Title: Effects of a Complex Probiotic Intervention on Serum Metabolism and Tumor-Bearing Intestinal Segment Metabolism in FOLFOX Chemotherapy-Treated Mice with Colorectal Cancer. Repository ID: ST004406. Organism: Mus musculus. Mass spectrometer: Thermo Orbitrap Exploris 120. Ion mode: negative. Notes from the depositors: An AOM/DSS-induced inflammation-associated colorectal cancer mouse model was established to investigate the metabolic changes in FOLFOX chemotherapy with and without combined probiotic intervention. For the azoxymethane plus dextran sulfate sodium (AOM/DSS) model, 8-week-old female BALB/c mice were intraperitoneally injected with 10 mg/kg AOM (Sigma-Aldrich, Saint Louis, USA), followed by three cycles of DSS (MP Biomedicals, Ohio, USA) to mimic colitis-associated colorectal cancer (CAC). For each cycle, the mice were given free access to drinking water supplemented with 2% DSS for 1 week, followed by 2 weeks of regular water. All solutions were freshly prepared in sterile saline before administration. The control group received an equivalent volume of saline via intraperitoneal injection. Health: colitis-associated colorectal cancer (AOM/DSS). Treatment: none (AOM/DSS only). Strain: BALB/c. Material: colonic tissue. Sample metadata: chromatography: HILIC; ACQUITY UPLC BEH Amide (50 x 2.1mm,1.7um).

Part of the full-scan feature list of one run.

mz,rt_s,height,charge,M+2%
160.993,91,1.8e5,-,-
101.034,91,1.5e5,-,-
371.242,91,1.4e5,-,-
379.807,91,1.3e5,-,-
198.975,91,1.1e5,-,-
381.804,91,1.0e5,-,-
201.012,91,1.0e5,-,-
129.019,92,6.6e5,-,-
180.027,92,6.1e5,-,-
219.038,92,2.6e5,-,-
224.048,92,2.3e5,-,-
211.952,92,1.6e5,-,-
114.934,92,1.1e5,-,-
363.833,92,1.0e5,-,-
257.042,92,9.6e4,-,-
365.830,92,8.5e4,-,-
263.139,92,4.4e5,-,-
256.012,92,2.2e5,-,-
221.066,92,1.3e5,-,-
188.012,92,1.3e5,-,-
163.040,92,9.5e4,-,-
457.225,92,9.2e4,-,-
261.024,92,8.9e4,-,-
185.038,93,2.9e5,-,-
374.174,93,2.0e5,-,-
332.072,93,1.8e5,-,-
242.995,93,1.4e5,-,-
191.078,93,1.2e5,-,-
261.127,94,5.4e5,-,-
437.169,94,3.3e5,-,-
225.112,94,3.1e5,-,-
213.916,94,1.8e5,-,-
410.150,94,1.4e5,-,-
199.939,94,1.4e5,-,-
226.957,94,1.3e5,-,-
305.055,94,1.2e5,-,-
307.263,94,1.1e5,-,-
426.863,94,1.0e5,-,-
284.062,94,9.5e4,-,-
240.935,94,7.0e5,-,-
141.980,94,6.9e5,-,-
197.942,94,3.5e5,-,-
302.957,94,3.3e5,-,-
98.029,94,2.9e5,-,-
458.347,94,2.6e5,-,-
524.317,94,2.3e5,-,-
318.931,94,2.3e5,-,-
546.298,94,1.5e5,-,-
410.889,94,1.0e5,-,-
261.043,94,1.0e5,-,-
519.185,94,1.0e5,-,-
461.321,94,9.3e4,-,-
184.097,94,8.7e4,-,-
506.310,95,6.4e5,1,-
543.317,95,2.4e5,-,-
517.188,95,1.3e5,-,-
197.056,95,1.2e5,-,-
565.322,95,9.7e4,-,-
566.189,95,8.4e4,-,-
178.050,96,1.0e6,-,-
871.690,96,7.2e5,1,-
465.237,96,6.4e5,1,30
874.661,96,5.0e5,1,17
505.254,96,4.9e5,1,-
182.075,96,4.3e5,-,-
492.256,96,4.1e5,1,-
481.211,96,3.9e5,1,46
265.084,96,3.8e5,-,-
591.368,96,3.6e5,1,-
511.321,96,3.1e5,1,-
815.566,96,2.5e5,1,-
508.230,96,2.4e5,-,-
257.014,96,1.7e5,-,-
491.261,96,1.7e5,-,-
143.071,96,1.5e5,-,-
528.293,96,1.4e5,-,-
304.095,96,1.4e5,-,-
243.027,96,9.6e4,-,-
544.266,96,8.5e4,-,-
869.673,96,9.1e5,1,-
489.282,96,7.6e5,1,-
872.647,96,6.9e5,1,-
268.059,96,5.1e5,-,-
845.628,96,4.8e5,1,-
241.040,96,4.3e5,-,-
847.640,96,3.9e5,1,38
284.033,96,2.2e5,-,-
585.326,96,2.1e5,1,-
188.092,96,2.0e5,-,-
223.075,96,1.9e5,-,-
219.058,96,1.8e5,-,-
180.033,96,1.7e5,-,-
243.037,96,1.5e5,-,-
281.058,96,1.4e5,-,-
139.092,96,1.2e5,-,-
200.128,96,1.0e5,-,-
205.064,96,9.8e4,-,-
214.108,96,9.4e4,-,-
549.291,96,8.6e4,-,-
270.046,96,8.3e4,-,-
